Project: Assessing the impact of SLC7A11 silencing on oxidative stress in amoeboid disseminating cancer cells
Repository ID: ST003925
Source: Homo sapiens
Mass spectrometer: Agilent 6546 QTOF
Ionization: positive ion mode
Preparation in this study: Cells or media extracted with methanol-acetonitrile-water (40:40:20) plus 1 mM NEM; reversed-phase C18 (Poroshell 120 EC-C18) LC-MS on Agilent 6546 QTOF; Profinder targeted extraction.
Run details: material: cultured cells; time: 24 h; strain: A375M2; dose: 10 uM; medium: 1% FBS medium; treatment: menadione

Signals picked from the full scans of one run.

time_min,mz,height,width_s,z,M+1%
7.07,339.200,4.8e5,8,1,19
7.07,197.127,3.2e5,9,1,11
7.07,524.189,3.0e5,6,1,28
7.07,136.061,7.7e4,6,-,-
7.09,211.106,1.9e5,7,1,15
7.09,257.111,8.6e4,7,1,17
7.09,155.080,6.4e4,19,1,14
7.09,193.096,3.9e4,7,-,-
7.10,279.093,8.0e4,11,1,16
7.10,353.216,5.6e4,7,1,22
7.14,355.141,3.8e4,11,1,23
7.15,165.030,4.7e4,7,1,7
7.20,267.093,1.0e6,7,1,12
7.20,245.111,6.9e5,6,1,11
7.20,289.075,7.6e4,7,1,14
7.20,459.021,7.4e4,12,1,13
7.22,199.106,2.0e6,13,1,10
7.22,181.096,8.8e5,13,1,10
7.22,100.075,4.6e5,12,1,6
7.22,171.111,2.6e5,12,1,10
7.22,183.111,7.9e4,13,-,-
7.22,157.096,4.6e4,12,1,10
7.24,128.070,7.3e4,18,1,8
7.24,327.114,5.9e4,11,1,16
7.24,328.196,4.9e4,7,1,14
7.25,126.054,4.8e5,18,1,8
7.25,295.138,2.2e5,12,1,19
7.25,247.073,1.9e5,22,-,-
7.25,249.133,7.9e4,11,1,14
7.25,184.041,5.4e4,17,-,-
7.25,202.052,4.8e4,6,1,13
7.27,255.096,5.5e5,7,1,13
7.27,130.049,2.1e5,15,1,8
7.27,156.064,1.5e5,7,-,-
7.27,242.120,9.3e4,14,1,13
7.27,167.080,5.1e4,14,1,9
7.27,583.152,4.7e4,5,1,26
7.29,195.111,3.1e6,14,1,12
7.29,299.119,1.6e5,10,1,15
7.30,295.124,5.3e4,10,-,-
7.30,181.105,4.8e4,19,1,19
7.35,218.137,7.2e4,7,1,12
7.39,263.098,2.2e6,13,1,14
7.39,204.038,1.1e5,8,1,7
7.39,503.208,5.9e4,11,1,22
7.40,241.117,7.1e5,14,-,-
7.42,311.053,4.7e4,10,1,15
7.42,583.152,4.7e4,7,1,30
7.42,317.070,4.2e4,15,1,16
7.44,209.091,1.1e6,9,1,12
7.44,273.106,4.2e5,8,1,14
7.44,230.046,2.7e5,15,1,12
7.44,201.068,1.3e5,17,-,-
7.44,158.026,9.3e4,22,1,9
7.44,487.015,7.5e4,10,1,19
7.45,295.088,1.0e6,6,1,13
7.45,227.101,9.2e5,18,1,12
7.45,143.080,6.4e4,19,-,-
7.45,313.080,6.4e4,7,1,16
7.45,212.036,6.2e4,14,1,12
7.45,113.005,4.5e4,13,-,-
7.45,376.145,3.8e4,6,1,23
7.47,322.135,9.1e4,4,1,13
7.47,330.127,3.9e4,11,1,20
7.49,253.114,8.9e4,5,1,12
7.54,396.258,4.3e6,6,1,23
7.54,197.127,7.8e5,6,1,11
7.54,235.073,3.4e5,10,1,12
7.54,155.080,8.7e4,7,1,9
7.54,254.184,6.1e4,7,1,18
7.54,124.075,4.2e4,7,1,10
7.55,190.015,1.6e5,15,1,9
7.55,200.138,1.1e5,7,1,12
7.55,110.059,9.4e4,15,1,7
7.55,183.111,5.6e4,8,-,-
7.55,155.117,5.0e4,6,1,8
7.57,110.023,8.3e4,15,1,9
7.59,325.184,6.1e4,9,1,16
7.60,257.055,2.2e6,15,1,10
7.60,491.121,2.5e5,12,1,21
7.62,295.124,1.3e5,6,1,16
7.62,273.028,6.0e4,11,1,12
7.62,200.090,3.9e4,10,-,-
7.64,118.920,6.3e4,46,-,-
7.65,408.258,1.8e6,5,1,24
7.65,240.169,1.4e5,5,1,15
7.65,169.096,9.2e4,6,1,10
7.69,397.205,1.7e5,7,1,23
7.69,209.127,5.6e4,9,1,13
7.74,196.906,9.6e4,47,-,-
7.74,302.194,6.5e4,9,1,19
7.75,155.080,5.7e4,9,-,-
7.75,176.970,4.3e4,29,-,-
7.77,396.258,2.8e6,8,1,25
7.77,183.111,7.7e4,9,1,11
7.77,379.231,7.3e4,8,1,23
7.77,158.959,6.0e4,36,-,-
7.79,325.185,1.3e5,8,1,20
7.79,264.143,5.1e4,7,1,19
7.84,195.111,2.0e6,9,1,12
